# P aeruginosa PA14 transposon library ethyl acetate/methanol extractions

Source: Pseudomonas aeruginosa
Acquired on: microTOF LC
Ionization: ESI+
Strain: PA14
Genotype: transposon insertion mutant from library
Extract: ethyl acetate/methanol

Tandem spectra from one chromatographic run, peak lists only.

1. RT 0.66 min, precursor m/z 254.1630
70.0648 24, 98.0581 131, 121.0363 20, 122.0952 48, 123.0997 23, 125.0732 200, 126.0734 30, 154.0730 30, 165.0700 26, 167.1160 245, 168.1218 81, 194.1259 55, 195.1123 1000, 196.1157 91

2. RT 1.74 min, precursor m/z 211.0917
98.0529 97, 105.0400 119, 129.0972 90, 142.0515 245, 166.0599 94, 168.0675 1000, 169.0681 72, 175.1251 72, 177.1045 101, 179.0540 86, 183.0887 525, 184.0836 115, 193.0782 86, 194.0760 144, 196.0593 737, 197.0654 280, 204.0486 119, 207.1193 129

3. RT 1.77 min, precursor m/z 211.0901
70.0665 58, 85.0822 71, 110.0700 56, 122.0834 39, 125.0521 37, 137.0595 50, 138.1287 44, 142.0591 63, 155.0850 31, 159.0551 32, 163.0266 34, 168.0690 959, 168.9968 42, 169.0681 103, 180.1799 44, 182.0843 50, 183.0930 263, 184.0884 31, 196.0596 308, 197.0696 250, 198.0746 35, 211.0867 1000

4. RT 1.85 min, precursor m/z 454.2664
74.0591 129, 110.0737 122, 130.0623 126, 138.1020 93, 159.0873 205, 170.0925 106, 180.0759 1000, 181.0772 242, 182.0484 103, 183.1439 89, 215.1313 229, 225.0970 103, 227.1097 116, 229.1024 93, 233.0070 89, 244.1473 93, 249.0960 83, 251.1424 103, 254.1210 116, 266.2003 96, 268.1382 93, 277.1259 93, 279.1231 116, 289.0291 103, 290.1247 96, 292.1040 86, 309.1937 89, 324.1603 89, 336.1002 86, 337.1878 96, 337.3751 86, 338.6525 89, 339.6855 116, 352.1326 113, 376.2013 106, 436.1786 103

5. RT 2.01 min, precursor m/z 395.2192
70.0654 86, 84.0449 45, 86.0965 65, 110.0702 482, 111.0755 63, 138.0689 55, 155.0938 595, 156.0909 47, 176.0744 49, 177.0938 38, 181.0972 174, 195.1118 53, 197.1279 189, 199.1065 71, 209.0910 84, 217.1192 397, 218.1194 49, 220.1188 56, 221.1030 77, 222.1044 54, 235.1179 41, 248.1157 141, 249.0944 335, 250.0991 80, 266.1242 1000, 267.1266 162, 272.1448 60, 276.0978 39, 276.1683 49, 296.1583 41, 314.1686 119, 322.1751 63, 324.1835 39, 328.1435 156, 345.1590 142, 363.1846 49

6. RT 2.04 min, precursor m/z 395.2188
70.0701 66, 86.0965 72, 110.0697 726, 120.0427 80, 124.1060 147, 137.1044 72, 139.0818 62, 149.0566 60, 155.0968 231, 156.0948 76, 166.0600 87, 169.1359 111, 171.1082 64, 172.1018 64, 176.0859 68, 182.0744 60, 183.1497 80, 197.1281 1000, 198.1318 175, 208.1114 89, 209.0941 101, 217.1160 171, 225.1353 99, 227.1182 66, 238.1628 68, 244.1313 64, 249.0970 197, 261.1106 74, 266.1280 378, 267.1306 95, 276.1611 97, 302.1544 66, 308.1921 66, 317.1637 89, 339.1806 66, 346.1660 70

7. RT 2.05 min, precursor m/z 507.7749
98.0593 91, 136.0689 97, 155.0869 133, 180.1098 228, 181.1015 73, 182.0930 79, 183.1474 75, 191.0833 242, 208.1138 101, 209.0964 111, 217.1165 1000, 218.1255 133, 231.0626 75, 235.1220 147, 237.1115 185, 252.1668 83, 261.1155 75, 266.1256 139, 279.1276 99, 286.1431 77, 293.6967 95, 302.1649 85, 314.1702 552, 326.1718 77, 328.1705 71, 337.1879 89, 345.1682 224, 346.1524 256, 363.1765 181, 364.1709 187, 473.2245 155, 474.2115 153, 475.2189 196, 476.2682 127, 477.2659 175, 491.2292 103

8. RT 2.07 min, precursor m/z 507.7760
70.0652 79, 86.0964 53, 110.0712 223, 155.0922 160, 181.0958 80, 191.0809 169, 199.1042 66, 208.1071 135, 209.0966 113, 217.1171 1000, 218.1217 113, 226.1166 90, 235.1165 151, 237.1151 138, 246.1211 129, 249.0962 97, 266.1228 335, 300.1463 78, 302.1576 79, 314.1693 593, 315.1731 128, 318.1559 82, 327.1576 104, 328.1797 132, 328.6806 69, 345.1665 261, 346.1524 248, 347.1632 52, 363.1754 350, 364.1783 113, 445.2265 50, 446.2167 94, 473.2252 137, 474.2096 335, 476.2516 90, 491.2352 147

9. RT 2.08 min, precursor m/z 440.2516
70.0665 173, 125.0664 164, 126.0520 121, 128.0709 99, 139.0892 105, 167.0799 152, 169.1340 130, 181.1021 158, 183.1450 325, 184.1101 347, 185.1678 99, 193.1360 105, 194.1560 115, 196.0613 350, 197.1288 204, 198.1313 124, 199.1075 118, 211.1470 251, 212.1025 1000, 213.1034 263, 215.1395 149, 226.1500 99, 227.1014 238, 229.1542 526, 230.0978 111, 263.1411 111, 264.1243 111, 271.1420 102, 306.3037 115, 308.1545 121, 309.1438 102, 310.1420 170, 325.1823 111, 326.1780 226, 327.1666 263, 328.1546 124

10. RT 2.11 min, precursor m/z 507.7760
70.0668 81, 84.0448 98, 159.0873 132, 165.1003 95, 166.1339 94, 181.0944 178, 183.1514 91, 191.0804 233, 197.1240 112, 208.1112 88, 209.0943 72, 213.1244 71, 217.1172 1000, 218.1134 125, 226.1294 74, 234.1175 87, 235.1164 220, 237.1113 104, 244.1285 131, 246.1218 105, 249.0954 70, 266.1248 256, 286.1447 71, 300.1425 145, 314.1713 408, 315.1667 89, 316.1767 68, 328.1882 94, 345.1641 230, 346.1475 220, 362.1843 74, 363.1776 250, 446.2085 196, 473.2243 102, 474.2082 406, 491.2252 125

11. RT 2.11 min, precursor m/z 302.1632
70.0612 186, 72.0814 100, 84.0448 355, 91.0568 97, 98.0592 141, 119.0461 197, 130.0477 190, 132.0396 110, 132.0982 121, 136.0712 493, 139.1193 79, 147.0742 93, 148.0699 83, 158.0358 117, 159.0953 107, 162.0596 141, 164.0677 148, 166.0928 148, 169.1331 721, 170.1304 152, 180.1201 83, 195.0630 124, 197.1282 1000, 198.1347 79, 199.0867 128, 216.1318 83, 220.1043 124, 226.1213 90, 227.1036 286, 233.1283 617, 234.1215 135, 243.1661 107, 244.1220 376, 261.1256 159, 266.1171 100, 279.1455 107

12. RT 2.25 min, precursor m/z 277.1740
70.0648 802, 82.0640 73, 84.0462 76, 86.0956 617, 100.0765 88, 109.0692 88, 115.0877 134, 119.0460 88, 126.0484 100, 130.0502 261, 135.1114 73, 137.0669 441, 139.1352 76, 147.0751 281, 148.0738 76, 151.1258 110, 153.1384 100, 167.1617 71, 169.1336 573, 170.1339 107, 179.1205 141, 180.1028 81, 183.1474 1000, 184.1505 112, 185.1677 81, 193.1544 76, 194.1247 198, 197.1201 93, 199.0895 73, 211.1438 819, 227.1048 200, 238.1920 81, 241.1524 81, 244.1278 200, 245.1327 76, 264.2038 198
